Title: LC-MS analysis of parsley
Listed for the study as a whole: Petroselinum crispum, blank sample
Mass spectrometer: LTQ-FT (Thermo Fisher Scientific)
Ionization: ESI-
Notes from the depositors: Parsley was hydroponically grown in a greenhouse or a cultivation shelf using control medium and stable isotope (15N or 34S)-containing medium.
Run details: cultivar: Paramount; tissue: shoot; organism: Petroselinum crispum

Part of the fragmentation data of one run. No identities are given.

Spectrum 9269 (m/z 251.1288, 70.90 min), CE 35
85.0624 30
108.9741 28
111.8925 951
113.0101 999
137.1600 195
162.9137 74
179.0587 71
181.2200 24
189.1331 54
191.1094 57
193.0595 417
204.9282 42
207.1239 222
223.0674 182
233.0900 394

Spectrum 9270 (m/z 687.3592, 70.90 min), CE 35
271.2400 106
279.2584 108
281.3136 100
313.1920 510
421.4224 195
471.3403 153
542.6192 217
545.3377 404
555.0662 144
565.3992 206
609.6177 247
641.0483 705
642.2102 192
643.0825 999
658.6732 226
664.8911 450
668.5058 592
669.4791 251

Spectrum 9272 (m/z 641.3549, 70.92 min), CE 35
211.0220 36
292.7535 21
428.8732 43
479.0778 34
594.3121 25
597.2556 130
608.7856 40
623.4591 999

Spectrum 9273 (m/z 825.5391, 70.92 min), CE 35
341.4207 21
393.2094 32
405.7517 22
563.1479 76
587.5562 28
597.2641 44
735.0714 39
760.7443 28
765.4721 999
779.3568 186
781.4294 35
783.6078 36
793.4553 34
807.2578 107

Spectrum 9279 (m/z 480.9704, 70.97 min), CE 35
169.0082 398
231.1567 77
245.0289 539
281.0395 999
328.2012 79
331.1149 479
333.3029 69
401.6674 211
408.0204 66
421.6605 193
434.3331 210
435.2654 208
436.7626 184
437.4795 201
443.7330 80
445.2480 162
462.4680 84
463.3292 172

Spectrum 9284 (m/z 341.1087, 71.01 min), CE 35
101.0407 73
112.8758 238
118.9636 87
131.0172 75
143.0467 111
160.8995 167
178.9881 999
183.0432 29
235.2249 35
257.1764 58
268.2776 25
280.9665 42
295.3519 42
297.1032 114
312.8300 25
322.3369 72
323.2619 230
325.2910 82

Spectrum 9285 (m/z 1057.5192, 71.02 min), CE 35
503.1115 46
727.4146 30
779.0089 26
781.4974 60
842.3240 39
926.4094 39
927.4727 721
963.7446 42
995.4772 27
1027.1237 73
1039.3647 999

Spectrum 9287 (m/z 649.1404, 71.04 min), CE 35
257.1186 69
275.2371 218
373.1208 80
407.3646 30
514.9551 39
519.9953 23
545.5032 32
604.4325 37
605.4708 149
606.3058 999
631.3114 40
632.1378 36
636.3609 21

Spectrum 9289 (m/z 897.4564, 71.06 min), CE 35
263.1082 42
264.0764 61
278.9789 41
297.2162 176
515.3895 77
533.3770 191
647.4149 45
665.3058 78
765.5019 321
777.3849 52
791.2921 41
809.3434 999
831.1672 34
835.4513 161
853.1853 180
875.2255 37
879.2347 68
888.5845 39

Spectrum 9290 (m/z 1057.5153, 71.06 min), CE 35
479.2706 39
521.0863 44
591.3450 28
744.7552 45
839.1962 28
891.4452 71
894.7350 77
927.4003 591
958.5040 26
974.4115 46
996.8934 52
1010.9285 28
1013.4980 30
1037.3468 28
1039.3855 999
1039.9885 87

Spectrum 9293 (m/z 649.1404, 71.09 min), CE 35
257.0562 22
275.1088 259
275.9497 23
373.3104 35
416.3718 23
520.7045 26
563.9750 20
587.6071 35
590.1179 27
604.1779 116
605.1688 20
606.1580 999
631.4581 55

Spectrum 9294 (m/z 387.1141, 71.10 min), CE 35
183.2253 52
215.1460 20
273.2748 24
281.1578 35
289.0643 31
300.6852 20
303.0121 38
313.0179 21
315.3284 20
327.1704 189
341.1479 999
343.1760 153
345.0839 126
354.2005 43
360.3170 29
369.1335 81
370.2189 43
371.2000 118

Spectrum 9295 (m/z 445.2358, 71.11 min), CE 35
277.2584 999
380.8759 77
385.0919 21
399.0986 35
401.0497 27
426.9633 22

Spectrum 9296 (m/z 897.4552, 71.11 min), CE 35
297.2180 205
429.1888 45
497.3141 40
515.2619 103
533.2843 153
577.3206 142
647.5649 113
665.2151 112
765.4722 114
791.4444 111
809.4001 999
810.2842 92
815.9288 69
835.0389 112
850.6711 55
853.3804 174
865.5971 33
879.3503 149

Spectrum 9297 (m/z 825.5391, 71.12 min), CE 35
279.2145 31
401.1844 25
421.2208 43
451.3842 24
521.6731 26
547.4510 26
577.2167 30
605.1334 88
620.5416 67
631.9739 39
649.1605 22
762.6193 25
764.8033 45
765.4639 999
779.6597 64
780.7512 58
781.4113 40
807.4235 114

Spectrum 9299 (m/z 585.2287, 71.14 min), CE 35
497.2971 434
539.4172 29
541.1709 999
566.6417 27

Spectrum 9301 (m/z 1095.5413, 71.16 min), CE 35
327.3485 66
707.4577 111
813.0251 29
827.4658 48
839.3744 58
879.5564 32
933.5933 31
945.5161 72
963.5236 240
975.7429 42
989.4750 437
1007.3408 894
1031.0173 61
1033.3723 142
1034.7422 37
1051.2520 332
1076.8025 103
1077.5271 999

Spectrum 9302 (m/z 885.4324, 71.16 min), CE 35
493.3854 142
587.4415 133
605.2531 142
631.0229 161
755.1276 689
762.3317 182
786.9266 163
795.6269 199
801.1403 147
806.9948 201
821.6356 324
823.2838 340
825.3403 999
838.9345 411
841.4570 501
859.5505 340
863.1666 333
867.0877 193

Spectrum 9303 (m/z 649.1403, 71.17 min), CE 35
248.9535 100
299.9089 112
309.1424 95
315.3504 70
415.2907 88
479.3394 91
566.9642 156
571.3269 78
582.0167 83
591.0836 229
592.8950 73
605.4616 139
607.2123 999
619.2998 76
630.9623 91
632.2119 117
633.2773 208
641.6143 82

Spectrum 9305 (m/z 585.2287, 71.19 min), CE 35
361.3103 26
497.4315 364
541.2421 999
567.0889 20

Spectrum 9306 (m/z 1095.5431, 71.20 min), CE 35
327.2479 100
397.1523 62
415.2653 35
559.2401 38
707.3074 228
725.3411 84
751.2790 78
839.2550 103
857.3892 48
879.5234 35
945.4827 47
963.4855 403
975.4630 75
989.5415 679
1007.4520 993
1033.3748 131
1051.3007 470
1077.3643 999

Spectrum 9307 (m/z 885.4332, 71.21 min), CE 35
485.5862 479
615.3589 335
651.5693 527
679.1803 715
693.1778 547
756.7962 313
781.2327 811
789.5623 520
797.4194 319
816.8841 521
823.3244 769
825.5189 313
841.0309 437
841.8318 376
843.5184 417
853.4109 271
862.9478 999
867.2308 872

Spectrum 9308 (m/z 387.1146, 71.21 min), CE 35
183.0087 35
203.8821 23
289.3379 27
323.2127 31
327.1333 397
341.0556 999
343.2172 126
345.2368 214
369.3712 260
371.4425 90
377.7672 23

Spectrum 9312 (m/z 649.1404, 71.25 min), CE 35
604.6802 80
605.3015 999
631.2651 23

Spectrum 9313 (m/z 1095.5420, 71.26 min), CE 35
327.1407 46
707.5667 110
708.3403 103
733.6146 70
840.1235 71
858.3120 56
934.3972 86
946.4711 64
963.4622 65
964.4589 302
990.3378 842
991.5042 51
1007.6625 233
1008.5066 920
1034.5199 90
1051.8169 132
1052.6099 152
1078.3765 999

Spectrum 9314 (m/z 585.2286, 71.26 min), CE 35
243.0112 23
497.2552 74
498.3643 428
541.3060 282
542.3073 999
568.3134 32

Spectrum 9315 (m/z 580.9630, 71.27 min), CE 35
168.9904 401
268.9762 244
280.8994 853
303.1925 296
319.1747 568
364.0754 566
381.1003 999
449.5443 314
465.1279 253
506.4510 448
507.2906 375
521.1324 606
535.0496 380
536.2641 279
537.3532 288
538.4739 462
562.4620 412
563.2808 426

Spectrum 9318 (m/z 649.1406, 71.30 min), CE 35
589.3739 25
605.1299 999
630.7365 28

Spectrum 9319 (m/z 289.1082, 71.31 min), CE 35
189.1042 27
199.1813 53
201.2163 500
217.2116 439
227.1805 149
245.1105 603
271.2691 999
273.1761 39

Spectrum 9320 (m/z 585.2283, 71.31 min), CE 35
269.0973 39
361.2936 36
362.3222 28
497.3510 280
498.2956 496
524.2757 21
541.3485 915
542.2698 999
568.4563 43
576.1797 21
